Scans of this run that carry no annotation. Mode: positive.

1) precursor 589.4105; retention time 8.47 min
143.105 <31>
173.119 <33>
223.102 <32>
261.224 <32>
263.158 <58>
331.153 <82>
333.168 <133>
335.186 <42>
411.363 <38>
428.366 <43>
586.464 <37>
587.400 <215>
587.550 <220>
589.403 <999>

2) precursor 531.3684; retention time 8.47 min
95.050 <88>
147.043 <491>
148.046 <121>
175.088 <70>
205.081 <206>
206.086 <72>
233.119 <84>
250.119 <80>
331.217 <84>
407.316 <118>
408.330 <95>
529.367 <159>
529.393 <179>
531.365 <999>

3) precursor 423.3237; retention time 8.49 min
105.076 <101>
119.091 <86>
213.009 <69>
222.907 <83>
247.083 <60>
257.228 <60>
327.269 <50>
357.309 <74>
373.132 <56>
376.901 <91>
407.359 <65>
421.332 <74>
421.385 <166>
423.323 <999>

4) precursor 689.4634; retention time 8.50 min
97.064 <88>
221.119 <121>
244.162 <110>
282.135 <107>
333.207 <97>
435.268 <85>
451.341 <97>
473.337 <118>
501.367 <90>
531.406 <124>
544.438 <92>
645.452 <99>
687.486 <440>
689.456 <999>

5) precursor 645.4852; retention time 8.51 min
105.072 <87>
187.133 <70>
201.150 <81>
221.110 <74>
246.159 <77>
317.170 <63>
347.221 <203>
348.225 <93>
385.682 <73>
389.223 <123>
439.349 <63>
560.737 <61>
643.458 <490>
645.478 <999>

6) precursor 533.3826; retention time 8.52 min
147.042 <19>
155.067 <16>
233.167 <16>
235.135 <18>
243.143 <15>
251.125 <16>
279.161 <45>
330.257 <17>
402.277 <18>
465.162 <16>
530.340 <17>
530.386 <15>
531.365 <93>
533.381 <999>

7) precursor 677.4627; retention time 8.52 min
215.147 <28>
227.127 <38>
399.229 <41>
417.214 <32>
419.210 <37>
419.237 <37>
421.217 <128>
489.358 <26>
490.354 <32>
674.456 <54>
674.508 <40>
675.443 <207>
675.474 <171>
677.460 <999>

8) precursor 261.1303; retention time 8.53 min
198.863 <94>
238.922 <143>
261.129 <999>

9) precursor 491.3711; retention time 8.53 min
129.071 <47>
163.118 <55>
165.084 <41>
217.168 <41>
235.131 <120>
236.144 <41>
330.882 <41>
335.267 <41>
345.277 <41>
360.857 <48>
470.390 <43>
488.372 <49>
489.347 <232>
491.372 <999>

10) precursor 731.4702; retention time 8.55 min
166.111 <74>
179.112 <69>
191.068 <65>
279.231 <87>
401.233 <67>
414.262 <66>
431.277 <132>
473.257 <74>
544.295 <68>
560.353 <70>
598.360 <81>
727.504 <84>
729.522 <432>
731.475 <999>

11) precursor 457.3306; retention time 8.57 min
121.099 <230>
201.090 <473>
208.996 <226>
217.110 <279>
252.870 <292>
319.007 <306>
322.227 <233>
354.763 <233>
424.465 <237>
425.382 <160>
454.415 <195>
455.342 <470>
455.379 <512>
457.329 <999>

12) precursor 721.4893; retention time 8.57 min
162.062 <69>
166.113 <69>
211.095 <90>
241.104 <60>
263.126 <60>
343.218 <59>
445.297 <63>
463.270 <75>
533.388 <63>
717.511 <60>
718.501 <265>
719.390 <63>
719.508 <739>
721.494 <999>

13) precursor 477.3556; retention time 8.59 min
101.059 <45>
159.079 <44>
179.071 <69>
179.112 <31>
183.102 <26>
241.071 <30>
242.985 <31>
277.178 <36>
375.272 <37>
430.786 <35>
461.286 <33>
475.287 <27>
475.343 <244>
477.355 <999>

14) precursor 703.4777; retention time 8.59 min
149.137 <42>
167.051 <60>
223.062 <50>
337.100 <44>
371.103 <70>
372.101 <76>
401.234 <50>
419.243 <53>
431.276 <73>
445.252 <45>
700.495 <88>
701.455 <214>
701.499 <279>
703.482 <999>

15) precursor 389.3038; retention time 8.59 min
167.034 <60>
259.213 <10>
267.240 <13>
305.247 <31>
385.067 <39>
389.304 <999>

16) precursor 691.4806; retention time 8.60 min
101.077 <70>
195.101 <54>
225.160 <60>
287.207 <61>
312.167 <58>
397.303 <56>
435.230 <110>
503.372 <62>
600.438 <55>
670.965 <56>
688.484 <81>
688.522 <93>
689.488 <434>
691.477 <999>

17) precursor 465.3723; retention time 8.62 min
139.074 <148>
175.146 <107>
187.010 <127>
189.095 <105>
193.118 <108>
208.134 <158>
225.120 <85>
247.168 <150>
267.275 <131>
297.091 <87>
303.235 <110>
405.807 <91>
463.360 <577>
465.372 <999>

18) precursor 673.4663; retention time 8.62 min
207.099 <62>
281.134 <75>
317.173 <93>
319.185 <79>
339.146 <64>
365.201 <67>
373.238 <119>
417.218 <263>
418.230 <64>
419.236 <187>
533.371 <64>
670.437 <65>
671.486 <561>
673.466 <999>

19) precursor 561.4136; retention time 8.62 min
121.097 <77>
217.117 <139>
241.190 <76>
303.153 <100>
305.175 <70>
314.170 <96>
349.261 <72>
415.319 <131>
418.398 <71>
473.362 <76>
558.425 <81>
559.391 <717>
559.434 <232>
561.411 <999>

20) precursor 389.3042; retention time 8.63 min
79.924 <25>
129.094 <25>
133.065 <134>
134.107 <68>
163.111 <25>
238.792 <25>
261.138 <98>
313.260 <152>
354.259 <127>
362.850 <115>
387.200 <40>
387.243 <88>
389.302 <999>

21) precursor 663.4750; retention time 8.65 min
123.117 <93>
201.161 <74>
207.141 <82>
247.032 <80>
279.159 <74>
347.229 <94>
399.271 <88>
404.255 <77>
405.241 <160>
411.359 <91>
659.478 <77>
660.446 <111>
661.469 <804>
663.478 <999>

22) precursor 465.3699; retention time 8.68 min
107.082 <19>
113.060 <21>
133.099 <21>
181.166 <31>
242.182 <24>
247.062 <17>
323.193 <23>
355.261 <15>
383.271 <19>
401.183 <20>
401.810 <23>
463.296 <20>
463.342 <18>
465.371 <999>

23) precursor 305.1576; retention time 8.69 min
109.062 <88>
207.100 <106>
217.883 <74>
305.157 <999>

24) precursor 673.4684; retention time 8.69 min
95.085 <46>
101.072 <48>
279.217 <46>
313.272 <52>
317.169 <79>
345.196 <49>
347.214 <174>
373.240 <57>
387.229 <46>
411.359 <75>
417.223 <171>
670.460 <62>
671.478 <297>
673.466 <999>

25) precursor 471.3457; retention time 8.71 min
175.137 <19>
213.167 <24>
215.104 <109>
217.122 <24>
278.193 <14>
279.227 <17>
411.328 <14>
424.788 <17>
425.375 <35>
434.314 <21>
440.793 <20>
469.336 <32>
469.377 <42>
471.344 <999>

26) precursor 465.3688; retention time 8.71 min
95.050 <185>
105.066 <108>
113.060 <209>
115.076 <146>
119.088 <143>
137.092 <120>
163.099 <108>
175.115 <154>
193.118 <238>
243.014 <118>
265.148 <151>
321.200 <115>
331.192 <107>
465.367 <999>

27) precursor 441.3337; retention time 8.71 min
95.085 <44>
109.098 <59>
121.103 <63>
149.130 <56>
151.156 <66>
163.147 <55>
175.112 <44>
187.176 <61>
197.127 <43>
223.093 <42>
229.195 <58>
267.267 <55>
339.136 <49>
441.331 <999>

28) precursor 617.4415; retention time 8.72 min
179.073 <43>
317.171 <52>
333.167 <100>
335.185 <97>
359.191 <44>
361.199 <162>
427.351 <72>
428.354 <40>
514.417 <42>
599.422 <48>
614.401 <41>
614.440 <63>
615.433 <251>
617.435 <999>

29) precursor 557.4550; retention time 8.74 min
173.094 <117>
275.169 <159>
285.214 <121>
299.160 <151>
301.145 <146>
303.157 <97>
303.191 <260>
333.225 <104>
511.396 <108>
554.375 <107>
554.413 <117>
555.395 <230>
555.428 <415>
557.450 <999>

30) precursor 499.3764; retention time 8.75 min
165.086 <10>
195.101 <8>
243.134 <112>
244.137 <19>
244.181 <10>
284.819 <13>
302.839 <9>
348.729 <8>
412.358 <10>
420.827 <9>
453.380 <9>
466.435 <9>
497.359 <111>
499.374 <999>

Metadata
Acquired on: maXis
Run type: blank
Method: C18 reverse phase, ESI positive, maXis
Dataset: Shiseido skin samples
